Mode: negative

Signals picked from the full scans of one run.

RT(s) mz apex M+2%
649 177.843 9.1e0 -
649 100.927 2.3e1 -
649 102.950 1.9e1 -
650 177.848 1.1e1 -
650 104.925 7.1e0 -
651 146.936 7.1e0 -
652 181.839 9.1e0 -
652 137.896 4.1e0 -
653 115.919 4.5e1 -
653 172.831 4.6e1 -
653 183.010 1.2e1 -
653 405.273 9.1e0 -
653 135.898 7.6e0 -
654 485.280 1.0e1 -
655 178.977 4.1e0 -
655 157.867 7.7e0 -
656 118.990 9.1e0 -
656 173.864 8.1e0 -
656 102.949 1.5e1 -
656 312.722 6.6e0 -
657 127.873 2.5e1 -
657 100.926 2.0e1 -
657 206.828 7.1e0 -
657 155.862 4.1e0 -
657 143.865 1.2e1 -
657 103.916 8.1e0 -
658 129.870 6.7e0 -
658 135.906 6.1e0 -
658 141.870 1.7e1 -
658 173.870 7.1e0 -
659 174.828 2.3e1 -
659 164.836 2.2e1 -
659 157.864 8.1e0 -
659 162.839 5.8e1 -
659 135.898 7.8e0 -
659 128.932 4.1e0 -
660 160.841 5.9e1 -
660 183.013 1.8e1 -
660 177.848 8.1e0 -
660 162.978 8.0e0 -
661 102.952 2.2e1 -
661 117.924 1.8e1 -
661 485.268 1.5e1 -
661 163.869 8.1e0 -
661 153.867 6.1e0 -
662 136.877 1.4e1 -
662 151.881 8.1e0 -
662 318.723 9.1e0 -
662 122.894 9.0e0 -
663 168.835 2.9e1 -
663 126.881 5.1e0 -
663 125.874 3.7e1 -
663 117.930 1.9e1 -
663 103.918 1.4e1 -
663 179.839 9.1e0 -
663 206.957 7.3e0 -
664 187.845 6.1e0 -
664 316.715 8.1e0 -
665 102.947 2.3e1 -
665 138.873 1.4e1 -
665 118.990 8.1e0 -
665 146.936 1.0e1 -
665 134.985 7.1e0 -
665 145.929 7.1e0 -
665 122.899 5.1e0 -
666 405.261 1.1e1 -
666 241.800 6.1e0 -
666 127.869 3.2e1 -
667 170.831 4.9e1 -
667 114.938 7.1e0 -
667 205.835 6.1e0 -
667 100.933 1.8e1 -
667 183.009 1.3e1 -
668 134.888 2.5e1 -
668 168.837 4.4e1 -
668 177.845 1.0e1 -
669 124.888 5.1e0 -
669 137.008 4.1e1 -
670 117.927 2.6e1 -
670 179.841 1.0e1 -
670 134.989 7.1e0 -
670 164.837 1.4e1 -
671 162.837 5.3e1 -
671 297.153 1.2e1 -
671 216.846 7.1e0 -
671 314.720 5.1e0 -
671 115.919 4.5e1 -
671 100.928 1.2e1 -
671 112.986 8.1e0 -
672 159.872 1.4e1 -
672 114.932 1.0e1 -
672 138.874 9.1e0 -
672 339.200 7.1e0 -
673 182.866 7.1e0 -
673 125.872 3.9e1 -
674 199.804 4.0e1 -
674 164.837 2.3e1 -
675 161.877 1.0e1 -
676 103.922 6.1e0 -
676 243.797 5.1e0 -
676 166.839 4.1e0 -
676 179.841 1.6e1 -
676 136.887 1.3e1 -
676 161.858 1.3e1 -
676 187.851 5.1e0 -
677 100.928 2.0e1 -
677 143.861 9.1e0 -
677 206.821 8.1e0 -
678 162.986 1.0e1 -
678 118.992 9.5e0 -
679 297.740 7.4e0 -
680 114.934 1.1e1 -
680 151.879 9.8e0 -
681 141.871 1.4e1 -
681 201.800 1.1e1 -
682 161.856 1.2e1 -
682 146.940 9.2e0 -
682 208.822 5.1e0 -
683 485.288 1.9e1 -
684 174.829 2.7e1 -
684 138.874 1.1e1 -
684 162.839 5.9e1 -
684 486.287 5.1e0 -
686 172.828 4.1e1 -
686 183.010 1.3e1 -
686 179.840 1.1e1 -
687 138.868 1.0e1 -
688 115.919 4.7e1 -
688 199.802 4.3e1 -
688 136.914 4.3e0 -
688 172.832 4.3e1 -
689 277.150 7.1e0 -
689 101.942 6.1e0 -
690 143.864 1.3e1 -
690 324.760 7.1e0 -
690 201.800 1.0e1 -
690 214.816 6.1e0 -
691 125.871 3.0e1 -
692 112.983 8.1e0 -
692 103.917 7.4e0 -
692 210.825 4.1e0 -
692 102.951 1.4e1 -
693 168.836 4.8e1 -
693 199.807 3.8e1 -
693 172.829 4.9e1 -
693 199.800 3.3e1 -
693 179.835 8.1e0 -
694 266.148 9.1e0 -
694 100.933 1.9e1 -
695 277.151 1.0e1 -
695 174.829 2.8e1 -
695 316.727 8.1e0 -
696 157.858 6.1e0 -
697 162.838 5.1e1 -
697 117.927 2.1e1 -
697 136.873 2.1e1 -
697 265.147 5.9e1 -
697 195.809 5.8e1 -
698 339.187 8.1e0 -
699 134.868 1.0e1 -
699 151.873 7.1e0 -
699 311.167 7.1e0 -
699 170.833 6.0e1 -
699 125.927 8.1e0 -
699 134.981 6.1e0 -
700 159.871 1.4e1 -
701 125.874 3.5e1 -
701 127.870 2.6e1 -
701 117.928 1.7e1 -
701 179.842 8.1e0 -
702 170.831 4.9e1 -
702 100.929 2.1e1 -
702 102.945 1.8e1 -
703 172.830 6.4e1 -
703 134.989 7.1e0 -
703 173.825 5.1e0 -
704 134.888 2.8e1 -
704 103.916 5.1e0 -
705 199.804 4.2e1 -
705 118.989 8.1e0 -
705 159.861 9.1e0 -
705 125.930 6.4e0 -
706 174.831 3.2e1 -
706 405.266 1.5e1 -
706 160.841 5.5e1 -
706 114.934 1.0e1 -
707 485.274 1.8e1 -
707 163.874 8.7e0 -
707 316.723 7.1e0 -
707 142.874 4.1e0 -
707 195.810 5.9e1 -
707 138.872 1.2e1 -
707 118.986 1.1e1 -
707 161.866 1.0e1 -
707 103.921 8.0e0 -
708 199.802 3.2e1 -
708 162.981 1.1e1 -
709 159.866 1.4e1 -
710 112.983 8.3e0 -
710 153.872 9.5e0 -
711 127.872 1.9e1 -
711 151.871 6.1e0 -
711 138.866 1.3e1 -
711 118.898 6.1e0 -
712 118.992 9.1e0 -
712 178.981 8.1e0 -
712 199.861 6.1e0 -
713 174.829 2.8e1 -
713 179.839 1.1e1 -
713 143.867 1.0e1 -
713 134.870 7.1e0 -
713 118.016 4.1e0 -
714 312.730 6.1e0 -
715 100.932 2.4e1 -
715 138.885 8.0e0 -
715 125.873 3.5e1 -
715 117.925 2.0e1 -
716 241.791 8.1e0 -
716 368.960 4.1e0 -
716 141.868 1.4e1 -
717 195.813 5.7e1 -
717 134.891 3.0e1 -
717 174.827 3.0e1 -
717 127.873 1.9e1 -
717 135.902 1.0e1 -
717 137.007 4.1e1 -
717 405.266 1.6e1 -
717 183.010 1.3e1 -
718 162.836 4.9e1 -
718 180.856 9.4e0 -
718 117.928 1.8e1 -
718 157.861 7.1e0 -
719 184.863 4.2e0 -
720 195.808 4.8e1 -
720 114.945 7.1e0 -
720 173.829 5.1e0 -
720 199.806 4.9e1 -
720 122.895 1.0e1 -
720 177.839 7.1e0 -
720 102.915 6.1e0 -
720 126.880 5.1e0 -
721 162.982 9.2e0 -
722 173.829 5.1e0 -
723 117.929 2.1e1 -
723 103.919 9.1e0 -
723 129.871 6.1e0 -
723 171.835 4.1e0 -
724 151.879 5.9e0 -
725 486.290 1.0e1 -
725 100.929 2.4e1 -
725 143.865 1.6e1 -
725 101.938 6.1e0 -
726 176.825 9.1e0 -
726 145.935 6.1e0 -
727 262.852 5.1e0 -
727 102.946 1.8e1 -
727 118.902 1.0e1 -
728 195.812 5.6e1 -
728 162.839 4.7e1 -
728 164.837 1.8e1 -
729 118.930 6.1e0 -
729 243.792 4.1e0 -
729 161.865 1.2e1 -
730 206.976 9.1e0 -
730 134.894 2.7e1 -
730 159.871 1.2e1 -
730 178.866 9.1e0 -
730 206.968 9.1e0 -
730 122.899 7.1e0 -
730 134.989 5.1e0 -
731 195.810 5.9e1 -
731 151.878 7.0e0 -
731 171.838 4.1e0 -
731 115.919 5.2e1 -
731 241.793 6.1e0 -
731 118.990 6.0e0 -
732 199.808 3.2e1 -
732 114.933 1.0e1 -
732 125.876 3.1e1 -
732 100.931 2.4e1 -
732 184.854 6.1e0 -
733 162.842 4.7e1 -
734 151.885 7.4e0 -
734 320.728 6.1e0 -
734 143.985 4.1e0 -
735 146.939 5.1e0 -
735 140.875 4.1e0 -
735 174.827 3.0e1 -
735 314.731 1.6e1 -
736 162.838 4.4e1 -
736 134.984 9.5e0 -
736 162.979 9.1e0 -
736 125.872 3.0e1 -
736 183.012 1.5e1 -
736 129.868 8.1e0 -
736 153.870 7.1e0 -
737 174.832 2.8e1 -
737 125.926 9.1e0 -
737 141.862 9.1e0 -
737 182.847 6.7e0 -
738 263.158 4.1e0 -
738 172.830 6.2e1 -
738 311.166 1.9e1 -
739 162.841 4.8e1 -
739 179.839 8.1e0 -
740 125.875 2.6e1 -
740 115.919 4.4e1 -
740 184.853 5.1e0 -
741 164.840 1.4e1 -
741 118.996 8.1e0 -
741 174.871 6.1e0 -
742 117.927 2.0e1 -
742 102.943 1.5e1 -
742 265.141 6.8e0 -
742 160.841 4.5e1 -
742 100.932 2.6e1 -
742 135.896 9.1e0 -
742 103.920 7.1e0 -
743 164.834 2.3e1 -
743 279.166 8.1e0 -
744 206.974 1.0e1 -
744 137.008 4.1e1 -
744 134.890 3.0e1 -
744 125.871 2.7e1 -
745 113.930 5.1e0 -
745 125.929 4.1e0 -
745 174.829 3.3e1 -
745 163.847 8.3e0 -
746 162.983 1.0e1 -
746 118.928 7.4e0 -
746 216.843 5.1e0 -
746 129.868 5.1e0 -
746 210.822 4.1e0 -
747 178.975 7.7e0 -
747 126.881 6.1e0 -
747 153.867 5.1e0 -
747 295.738 5.1e0 -
749 713.183 6.1e0 -
749 172.831 6.3e1 -
749 311.168 2.6e1 -
749 117.926 1.8e1 -
750 134.892 2.6e1 -
750 486.280 1.5e1 -
750 114.936 1.3e1 -
750 177.851 5.1e0 -
751 178.869 9.8e0 -
751 118.897 8.1e0 -
751 206.825 7.1e0 -
751 637.155 6.1e0 -
751 134.984 5.6e0 -
752 168.835 5.5e1 -
752 161.862 1.2e1 -
752 140.873 6.1e0 -
753 159.869 1.0e1 -
753 112.981 8.1e0 -
753 141.871 8.1e0 -
753 179.839 4.8e0 -
754 311.164 3.4e1 -
754 279.172 6.3e0 -
755 102.951 1.3e1 -
756 162.839 4.7e1 -
756 125.873 2.7e1 -
756 100.928 2.5e1 -
756 134.989 9.1e0 -
756 187.980 5.1e0 -
756 199.804 3.1e1 -
756 118.990 7.0e0 -
757 134.888 3.4e1 -
757 136.888 1.4e1 -
757 141.867 1.3e1 -
757 182.859 8.1e0 -
758 100.933 2.2e1 -
759 160.842 4.9e1 -
759 102.943 1.3e1 -
760 326.761 6.4e0 -
760 155.868 5.1e0 -
760 140.866 9.1e0 -
760 306.704 5.1e0 -
761 143.866 7.1e0 -
762 195.811 5.9e1 -
762 172.832 6.3e1 -
762 206.972 8.1e0 -
763 153.865 6.1e0 -
764 117.928 2.0e1 -
764 405.264 1.8e1 -
764 138.871 1.4e1 -
764 176.825 1.3e1 -
765 103.920 6.1e0 -
766 114.933 1.4e1 -
766 120.906 6.7e0 -
766 243.792 4.1e0 -
767 100.931 2.4e1 -
767 102.953 1.0e1 -
767 134.893 3.4e1 -
767 199.801 3.4e1 -
767 110.943 5.1e0 -
768 199.850 1.2e1 -
768 279.161 8.1e0 -
768 182.859 7.5e0 -
768 163.862 1.1e1 -
